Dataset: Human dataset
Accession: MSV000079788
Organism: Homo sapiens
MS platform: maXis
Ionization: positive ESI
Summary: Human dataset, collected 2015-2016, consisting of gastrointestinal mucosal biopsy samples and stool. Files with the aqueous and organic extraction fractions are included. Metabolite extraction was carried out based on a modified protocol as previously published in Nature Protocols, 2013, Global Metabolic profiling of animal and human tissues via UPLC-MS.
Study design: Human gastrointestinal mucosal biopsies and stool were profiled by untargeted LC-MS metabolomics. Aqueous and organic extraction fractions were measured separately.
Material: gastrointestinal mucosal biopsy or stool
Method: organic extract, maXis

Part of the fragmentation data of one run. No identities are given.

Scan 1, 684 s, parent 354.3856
354.3861 100
284.3049 51
184.0811 27
264.2779 15
285.3085 8
185.0845 5
265.2805 5
125.0034 4
158.1617 4
102.0972 4
186.1913 4
98.9862 4
166.0675 4
284.0788 3
285.3437 3
172.2073 3
116.1137 3
118.9296 2
200.2118 2
111.0897 2
157.1028 2
145.1453 2

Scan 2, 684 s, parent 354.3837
354.3848 100
284.3032 55
184.0791 17
264.2766 13
285.3054 12
256.2672 4
102.0911 3
265.2767 3
312.3362 3
144.1429 3
185.0771 2
230.1443 2
101.0019 2
115.1015 2
188.9511 2
109.1041 2
172.9874 2
148.1223 2
242.2485 2
152.9760 2
295.0573 2
286.3132 2

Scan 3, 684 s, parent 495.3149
495.3141 100
184.0752 20
493.4229 14
477.8325 13
197.0254 11
125.0032 10
375.0067 10
404.2461 10
109.1061 10
372.1711 9
174.9959 9
284.9291 9
448.3703 9
338.2848 8
357.0494 8
225.1880 8
377.0845 8
493.1535 8
371.2820 8
420.0980 8
185.0449 8
251.0783 8

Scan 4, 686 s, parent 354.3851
354.3848 100
284.3044 39
184.0805 12
285.3061 9
264.2762 6
102.0951 3
144.1432 2
148.0950 2
164.1589 2
116.1059 2
215.1135 2
265.2757 2
309.1958 2
117.9945 2
345.0167 2
343.8325 2
107.0844 2
270.2952 2
95.0858 2
183.9649 2
257.2012 2
192.2337 1

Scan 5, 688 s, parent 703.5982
184.0793 100
264.2768 37
265.2801 12
185.0827 5
339.3008 5
282.2885 4
520.5275 4
252.2757 4
125.0030 3
283.2900 2
253.2811 2
521.5314 2

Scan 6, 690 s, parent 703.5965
184.0790 100
264.2766 48
265.2801 15
282.2867 8
520.5252 6
252.2758 6
521.5273 5
339.2990 4
185.0819 4
682.5786 3
683.5899 3
502.5111 3
125.0028 3
253.2793 2

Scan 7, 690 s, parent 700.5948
264.2764 100
184.0789 75
265.2799 22
520.5246 16
282.2877 13
252.2756 11
682.5823 8
521.5308 7
502.5126 6
339.3005 5
283.2919 4
503.5146 4
313.2817 3
683.5855 3
256.2722 3
266.2855 3
364.2722 3
185.0819 3
253.2803 2
490.5109 2

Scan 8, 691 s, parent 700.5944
264.2766 100
184.0786 60
265.2794 23
520.5245 16
252.2759 14
282.2880 13
521.5313 9
502.5133 7
339.2992 6
682.5817 6
266.2872 5
185.0816 4
490.5146 3
283.2911 3
683.5847 3
364.2724 2
279.2777 2
256.2719 2

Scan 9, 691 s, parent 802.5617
184.0788 100
146.9854 18
619.4897 18
802.5593 14
185.0818 12
743.4854 12
620.4896 11
744.4913 9
800.6030 5
597.5043 4
186.0827 3
341.3184 2
598.5112 2
135.1196 2
619.5622 2

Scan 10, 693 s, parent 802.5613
184.0783 100
619.4893 41
146.9852 34
802.5642 29
743.4838 28
620.4931 18
744.4896 14
597.5069 9
185.0816 7
621.4995 6
745.4941 5
487.2383 4
186.0824 3
125.0023 3
800.6341 3
313.2839 3
598.5112 3
722.5764 2

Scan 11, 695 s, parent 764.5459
184.0787 100
623.5222 20
185.0816 12
337.2826 11
624.5262 11
709.5378 10
146.9855 8
563.5583 5
578.5396 4
625.5329 3
203.1870 3
339.2990 3
133.1050 3
577.5389 3
98.9865 2
186.0838 2
263.2435 2
111.1184 2
761.6076 2

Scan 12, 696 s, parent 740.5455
184.0782 100
599.5198 98
597.5060 49
600.5258 37
683.5225 23
313.2832 19
601.5311 17
146.9844 16
598.5125 13
263.2454 11
91.0582 9
337.2824 8
684.5221 8
175.1526 7
109.1038 7
121.1051 6
311.2658 6
557.4652 6
537.5407 6
681.4968 6
306.2921 6
185.0807 5

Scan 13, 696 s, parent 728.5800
184.0787 100
337.2855 25
339.2977 15
589.5736 7
392.3056 5
185.0792 5
307.3077 4
338.2880 4
125.0022 4
390.2866 4
590.5744 4
109.1013 4
362.2946 4
587.5714 4
312.3314 4
542.5086 4
340.2988 4
146.9848 4
135.1191 3
299.2665 3
264.2795 3
165.1354 3

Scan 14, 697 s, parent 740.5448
184.0785 100
599.5213 71
600.5263 31
597.5090 14
601.5286 13
683.5185 12
598.5132 11
306.2882 10
149.1360 8
681.4946 8
263.2428 7
313.2820 7
146.9852 7
175.1510 7
603.5522 6
109.1046 6
167.1468 5
314.2858 5
537.5447 5
185.0822 5
147.1218 5
337.2814 5

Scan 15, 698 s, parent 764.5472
184.0786 100
623.5222 31
624.5268 17
337.2834 12
185.0821 11
709.5367 9
125.0033 6
186.0829 6
339.2983 5
577.5339 4
761.6074 4
563.5551 4
625.5301 4
263.2467 4
146.9859 4
578.5408 3
760.6079 3
135.1198 3
121.1059 3
707.5190 3
203.1839 3
119.0886 3

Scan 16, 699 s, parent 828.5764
184.0781 100
146.9857 43
828.5750 41
645.5052 39
769.5032 30
646.5074 22
770.4993 18
623.5190 11
337.2841 7
185.0782 6
647.5145 5
624.5257 3
808.6071 3
125.0010 3
646.6323 3
771.5090 3
502.3321 2
478.3359 2
283.0305 2
826.6103 2
526.3459 2
123.0857 2

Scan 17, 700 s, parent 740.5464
184.0783 100
599.5214 69
600.5258 35
146.9850 14
185.0809 12
683.5196 12
263.2443 9
313.2819 8
597.5097 8
306.2894 8
337.2832 7
598.5063 7
601.5292 6
161.1372 6
603.5473 5
109.1025 5
123.1202 4
125.0034 4
106.0764 3
107.0871 3
149.1362 3
177.1682 3

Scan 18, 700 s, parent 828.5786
184.0782 100
645.5059 61
146.9856 57
828.5770 45
769.5029 28
646.5093 27
770.5044 22
623.5237 9
185.0822 7
624.5263 6
489.2534 6
337.2849 6
203.1860 5
647.5106 4
771.5135 4
502.3406 4
283.0249 3
465.2482 3
186.0808 3
490.2492 3
338.2896 3
119.0865 3

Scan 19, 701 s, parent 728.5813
184.0787 100
337.2831 30
339.2985 26
338.2869 8
585.5051 8
307.3061 6
299.2693 6
390.2911 5
392.3050 5
586.5137 5
311.2646 4
125.0002 4
185.0820 4
123.1189 4
109.1041 4
175.1510 3
163.1498 3
308.2999 3
340.2994 3
111.1177 3
264.2821 3
265.2621 3

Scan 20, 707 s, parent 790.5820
184.0792 100
605.5698 32
185.0824 15
606.5731 15
787.6298 5
341.3176 5
603.5558 5
146.9855 5
186.0835 5
607.5788 5
788.6337 4
265.2603 4
352.2953 3
339.3008 3
607.4919 3
267.2765 2
457.2468 2
786.6284 2

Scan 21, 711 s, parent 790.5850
184.0789 100
605.5716 42
606.5735 23
185.0812 14
607.5757 6
788.6361 6
457.2467 5
341.3146 5
337.2858 4
352.2963 4
339.2991 3
265.2613 3
146.9845 3
186.0836 3
787.6309 3
125.0029 3
604.5588 3
267.2755 2
603.5516 2
95.0888 2

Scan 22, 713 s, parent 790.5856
184.0791 100
605.5703 43
606.5732 18
185.0819 11
337.2837 6
607.5749 6
457.2459 4
339.2998 4
603.5540 4
787.6260 4
265.2586 4
186.0831 3
352.2974 3
146.9868 2
341.3153 2
125.0018 2
109.1027 2
604.5572 2
735.5529 2

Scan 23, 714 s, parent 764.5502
184.0791 100
623.5245 44
624.5288 18
146.9863 11
185.0817 8
583.4899 6
625.5292 5
707.4847 5
561.5054 4
313.2843 4
239.2433 3
354.2912 3
709.5339 3
125.0031 3
584.4923 3
105.0728 3
131.0887 3
186.0835 3
762.6212 3
577.5347 2
109.1036 2
385.2834 2

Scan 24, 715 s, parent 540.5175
540.5177 100
481.4517 15
144.1074 13
482.4525 13
113.0043 11
308.6895 11
233.9837 9
281.0708 9
340.1896 9
254.9747 9
250.2619 9
460.0431 8
214.0800 8
107.0845 8
264.2802 8
123.1165 7
205.2124 7
137.1304 7
185.0778 7
233.0843 7
483.4427 7
261.2405 7

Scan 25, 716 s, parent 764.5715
184.0843 100
623.5413 46
624.5444 20
625.5512 6
185.0863 6
146.9904 4
239.2504 4
583.5035 4
313.2917 3
762.6452 3
385.2962 3
354.3010 2
709.5583 2
707.5050 2

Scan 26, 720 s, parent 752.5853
184.0801 100
361.2871 25
362.2891 13
363.3012 12
146.9864 11
392.3094 7
571.4892 7
337.2854 7
185.0835 5
360.2759 5
694.5424 4
359.2705 4
121.1045 4
307.3120 4
109.1031 4
131.0894 4
388.2793 4
570.5407 4
695.4899 4
389.2775 4
203.1857 3
389.3185 3

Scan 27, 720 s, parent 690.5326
549.5073 100
550.5104 59
239.2445 12
551.5114 11
237.2298 10
184.0779 9
137.1366 9
311.2719 8
121.1041 6
341.3138 6
211.2128 6
280.2762 5
163.1500 5
308.3091 5
313.2856 5
219.2202 4
312.2780 4
95.0879 4
133.0736 4
173.0924 4
282.2843 4
223.1034 3

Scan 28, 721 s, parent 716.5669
184.0836 100
575.5382 55
576.5392 22
577.5472 11
239.2505 5
306.2975 5
578.5556 5
339.3110 5
573.5250 4
264.2859 4
314.2959 4
109.1086 3
337.2926 3
325.2971 3
185.0862 3
282.2957 3
713.5377 3
263.2500 3
313.2920 3
378.2990 3
340.3124 3
125.0065 2

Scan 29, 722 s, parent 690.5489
549.5192 100
550.5218 34
184.0849 16
280.2796 10
109.1052 9
237.2356 8
551.5261 8
239.2498 6
219.2203 6
149.1408 5
121.1057 5
285.2557 4
123.1192 4
313.2892 4
127.1225 3
139.1572 3
137.1436 3
360.1459 3
549.6339 3
98.9968 3
147.0902 3
552.5675 3

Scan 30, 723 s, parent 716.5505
184.0798 100
575.5246 63
576.5282 29
577.5325 11
239.2449 11
339.3019 10
264.2782 6
185.0838 5
337.2848 5
245.2320 4
306.2936 4
278.2925 3
123.1205 3
325.2836 3
175.1564 3
282.2881 3
137.1351 3
240.2475 2
307.3012 2
149.1380 2
578.5423 2
95.0886 2

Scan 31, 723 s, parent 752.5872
184.0796 100
146.9867 50
361.2870 27
571.4903 24
695.4895 19
363.3005 17
549.5101 15
360.2756 11
359.2718 10
572.4963 9
392.3055 7
362.2895 7
609.5495 7
696.4921 6
203.1864 6
337.2873 5
550.5072 5
121.1049 4
694.5427 4
390.2906 4
570.5413 4
95.0887 4

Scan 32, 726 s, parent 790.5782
184.0799 100
649.5438 16
605.5728 15
650.5467 9
606.5757 8
185.0824 6
651.5506 3
265.2615 3
125.0033 3
339.3011 2

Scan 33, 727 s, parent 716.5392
575.5165 100
576.5197 37
577.5222 12
184.0770 7
239.2417 5
263.2430 5
313.2794 5
306.2860 4
337.2818 4
95.0873 3
109.1032 3
123.1192 3
578.5273 2
135.1193 2
163.1519 2
240.2424 2

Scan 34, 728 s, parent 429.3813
165.0940 100
163.1145 25
429.3810 20
191.1097 19
177.0943 17
205.1268 15
166.0970 13
149.0986 12
159.1182 9
219.1436 8
233.1590 8
137.0983 7
175.1164 5
187.1176 5
203.1086 5
135.0865 5
215.1482 5
201.1344 5
247.1739 5
173.1354 4
135.1192 4
177.1340 4

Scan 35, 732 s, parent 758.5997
184.0828 100
185.0821 46
758.5961 25
125.0032 19
186.0829 6
496.3544 3
166.0668 2

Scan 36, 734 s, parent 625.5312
622.0453 100
623.0404 74
540.0290 23
413.9706 13
249.9894 11
125.9925 10
475.5518 10
353.9637 9
461.7426 9
171.9486 9
311.9594 8
329.9630 8
521.0049 8
541.0186 8
167.9371 8
401.4597 8
394.0027 8
289.9401 8
354.9479 8
456.0110 8
212.9175 7
269.9447 7

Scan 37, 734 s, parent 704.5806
184.0762 100
313.2770 40
339.2949 23
563.5125 15
266.2823 13
340.2946 12
364.2648 12
392.3178 10
109.1020 10
125.0082 10
564.5511 10
167.0753 10
436.2805 9
438.3231 9
155.0065 9
267.2953 9
239.2428 8
125.1527 8
265.2578 8
121.1051 8
185.0786 8
390.2787 8

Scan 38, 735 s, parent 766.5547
625.5322 100
339.2954 51
626.5347 48
184.0760 39
203.1826 12
627.5389 12
340.2991 11
265.2573 9
330.2860 6
185.0793 5
135.1195 5
186.0815 5
393.3049 4
361.2812 4
105.0711 4
247.2457 4
121.1030 4
95.0885 4
131.0863 3
171.1193 3
149.1346 3
269.2306 3

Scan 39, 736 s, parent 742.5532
601.5317 100
602.5345 48
184.0759 17
603.5367 13
265.2581 12
599.5134 12
263.2432 6
306.2853 5
313.2797 5
337.2803 5
605.5585 5
339.2954 4
121.1029 4
247.2437 4
123.1182 4
600.5185 4
149.1353 4
95.0862 4
109.1034 3
111.1189 3
135.1177 3

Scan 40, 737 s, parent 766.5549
625.5319 100
626.5359 51
184.0767 46
339.2961 43
340.2992 18
627.5375 11
330.2856 11
203.1824 10
265.2572 8
185.0788 7
186.0798 5
119.0867 4
146.9827 4
121.1024 4
361.2816 4
117.0716 4
331.2883 4
393.3090 4
133.1029 4
269.2304 3
135.1191 3
308.3006 3

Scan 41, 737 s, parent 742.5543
601.5322 100
602.5353 42
603.5378 13
184.0763 8
265.2575 8
263.2418 7
306.2843 7
135.1196 5
599.5150 4
339.2951 4
313.2800 4
109.1029 4
123.1182 3
337.2810 3
308.3016 3
600.5213 3
95.0862 3
245.2307 2
121.1019 2
247.2455 2
163.1497 2
149.1342 2

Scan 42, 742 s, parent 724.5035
361.2614 100
184.0657 31
364.2487 30
362.2643 25
203.1715 19
279.2582 16
266.2745 10
583.4893 10
133.0950 7
119.0799 6
121.0959 6
269.2157 6
330.2681 6
185.0700 5
135.1119 5
131.0805 5
109.0963 5
365.2502 5
438.2849 4
267.2764 4
129.0497 4
584.4891 4

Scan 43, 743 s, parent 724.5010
361.2605 100
364.2466 25
362.2635 24
184.0660 18
279.2574 15
266.2741 11
203.1706 11
583.4873 10
269.2138 8
119.0794 5
365.2506 5
133.0956 5
135.1108 5
131.0789 5
147.1103 5
438.2804 4
363.2674 4
584.4895 4
129.0488 4
107.0797 4
145.0946 4
185.1229 4

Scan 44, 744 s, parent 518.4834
262.2478 100
263.2509 35
250.2488 23
280.2580 23
264.2613 9
252.2641 6
515.3401 5
251.2489 5
96.0798 5
282.2661 4
500.4682 4
186.1243 4
281.2620 4
347.2289 3
136.1122 3
263.2968 3
178.1569 3
262.2109 3
119.0857 3
124.1051 3
184.0636 3
250.9745 3

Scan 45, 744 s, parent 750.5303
387.2820 100
184.0694 82
361.2667 58
388.2853 33
364.2544 24
609.5101 16
362.2692 15
279.2631 15
185.0728 15
392.2843 12
390.2683 12
135.1137 12
121.0975 11
269.2187 11
613.5057 11
385.2648 11
203.1756 10
606.5382 10
389.2936 9
363.2829 9
145.0963 8
611.5289 8

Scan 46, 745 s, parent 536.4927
262.2479 100
280.2583 20
263.2509 19
250.2472 12
264.2601 4
281.2611 3
518.4827 3
251.2507 3
256.2578 3

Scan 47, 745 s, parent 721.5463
361.2679 100
184.0700 69
364.2540 32
279.2628 18
269.2212 12
266.2791 12
362.2708 12
203.1745 11
583.4973 11
129.0510 7
119.0825 6
121.0975 6
330.2722 6
161.1297 6
185.0722 5
133.0970 5
147.1129 5
107.0832 4
157.0971 4
135.1123 4
145.0983 4
131.0814 3

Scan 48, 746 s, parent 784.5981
184.0775 100
784.5958 18
185.0783 17
125.0005 6

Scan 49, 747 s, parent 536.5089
262.2558 100
263.2578 22
280.2659 16
250.2559 15
264.2709 10
518.4995 5
236.2406 4
252.2714 4
281.2701 4
282.2838 3
256.2655 2
257.2644 2

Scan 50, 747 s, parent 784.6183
184.0823 100
185.0832 19
784.6158 16
125.0038 6
186.0841 2

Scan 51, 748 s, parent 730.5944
184.0795 100
339.2997 56
589.5395 30
340.3020 20
586.5491 14
590.5461 13
392.3051 11
337.2836 10
265.2619 7
185.0824 7
591.5526 6
307.3144 6
587.5505 6
121.1045 5
341.3020 4
263.2451 4
147.1229 4
135.1225 4
266.2939 4
585.5464 4
123.1213 4
588.5718 4

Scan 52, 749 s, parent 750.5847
361.2930 100
390.2971 30
387.3094 28
362.2961 25
184.0823 22
203.1898 12
292.3136 11
609.5559 10
119.0908 9
388.3131 7
133.1077 7
391.3014 7
175.1570 7
610.5615 7
269.2403 6
105.0746 6
364.2808 6
147.1241 6
131.0915 5
611.5715 5
613.5534 5
95.0902 5

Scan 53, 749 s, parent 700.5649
337.2910 100
339.3065 39
313.2889 29
364.2780 27
311.2735 21
338.2944 20
184.0831 19
266.2990 16
123.1252 11
135.1230 11
279.2823 11
95.0898 9
340.3108 9
314.2928 9
263.2492 8
107.0927 8
175.1605 7
280.2841 7
559.5258 6
312.2748 6
139.1236 6
562.5627 6

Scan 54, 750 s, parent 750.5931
361.2971 100
362.3002 25
390.3008 23
184.0845 16
203.1917 14
292.3176 9
609.5627 9
387.3145 9
133.1090 9
269.2426 7
119.0924 7
131.0923 7
391.3036 6
121.1083 5
135.1244 5
305.3026 5
105.0755 5
610.5662 5
147.1254 4
161.1417 4
611.5743 4
330.3002 4

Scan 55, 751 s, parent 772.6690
184.0847 100
628.5781 12
339.3089 11
385.2965 10
629.5850 9
337.2946 9
185.0877 7
387.3112 7
729.5302 7
772.6698 5
730.5320 5
164.0179 4
203.1866 4
186.0914 4
627.5738 4
338.2963 3
632.5444 3
143.0920 3
631.6089 3
125.0093 3
120.9734 3
121.1076 3

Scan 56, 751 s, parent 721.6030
184.0847 100
361.2974 88
364.2838 24
279.2852 14
203.1917 13
362.3001 10
185.0891 10
119.0920 9
583.5396 9
330.3012 7
266.3014 6
125.0070 6
133.1096 6
269.2410 5
175.1593 5
438.3255 5
280.2896 5
105.0753 5
155.0176 5
121.1079 4
107.0915 4
131.0930 4

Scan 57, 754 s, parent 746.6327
184.0885 100
361.3039 70
390.3083 21
203.1958 9
609.5762 8
185.0912 6
292.3236 6
119.0944 6
269.2485 5
746.6355 5
133.1117 5
605.5994 5
602.5718 5
305.3088 4
147.1287 4
105.0781 3
161.1456 3
175.1621 3
131.0955 3
330.3073 3
603.5770 3
129.0662 2

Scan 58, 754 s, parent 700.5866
337.3015 100
338.3039 33
364.2910 19
339.3151 14
311.2843 11
263.2599 10
559.5538 10
279.2891 9
313.2995 9
121.1086 8
266.3044 8
561.5690 8
184.0891 6
284.3155 5
155.0210 5
147.1276 5
109.1092 4
340.3114 4
306.3022 4
563.5741 4
97.1080 4
119.0969 4

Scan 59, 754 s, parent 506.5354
250.2714 100
238.2711 21
251.2752 19
268.2855 19
264.2888 16
367.3124 7
109.1111 7
254.2700 6
236.2615 6
268.3148 6
265.2917 6
252.2965 6
128.8821 6
266.3029 6
135.1307 6
309.2494 6
151.1549 5
253.0542 5
488.5222 5
175.0995 5
311.0419 5
222.2350 5

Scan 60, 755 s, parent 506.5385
250.2741 100
268.2851 24
251.2790 17
264.2935 14
238.2779 13
265.2963 7
236.2625 6
282.2970 6
68.9272 5
256.2853 5
137.1588 5
107.0965 5
253.2906 5
123.1259 5
368.3134 5
252.2877 4
95.0929 4
249.2625 4
109.1075 4
135.1245 4
504.4049 4
195.1465 4

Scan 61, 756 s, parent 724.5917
361.3061 100
337.3041 92
585.5759 42
362.3076 28
184.0900 25
364.2926 19
339.3175 18
586.5761 18
338.3078 16
266.3076 15
121.1109 14
203.1966 14
133.1113 14
390.3134 13
279.2947 12
269.2482 10
280.2959 10
330.3068 8
306.2999 8
263.2594 7
109.1107 7
161.1473 7

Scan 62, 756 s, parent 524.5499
250.2749 100
251.2778 19
268.2874 17
264.2918 15
238.2743 10
269.2912 3
506.5385 3
265.2939 3
239.2767 2
282.3024 2
252.2853 2
236.2572 2

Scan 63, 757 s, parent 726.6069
337.3035 100
361.3061 62
339.3182 46
589.5704 40
585.5765 29
338.3076 19
364.2916 16
362.3104 14
203.1978 12
266.3088 12
135.1306 11
390.3094 11
306.3077 10
149.1475 10
586.5767 10
583.5601 10
147.1309 8
121.1101 8
279.2933 7
365.2968 7
171.1344 7
294.3415 7
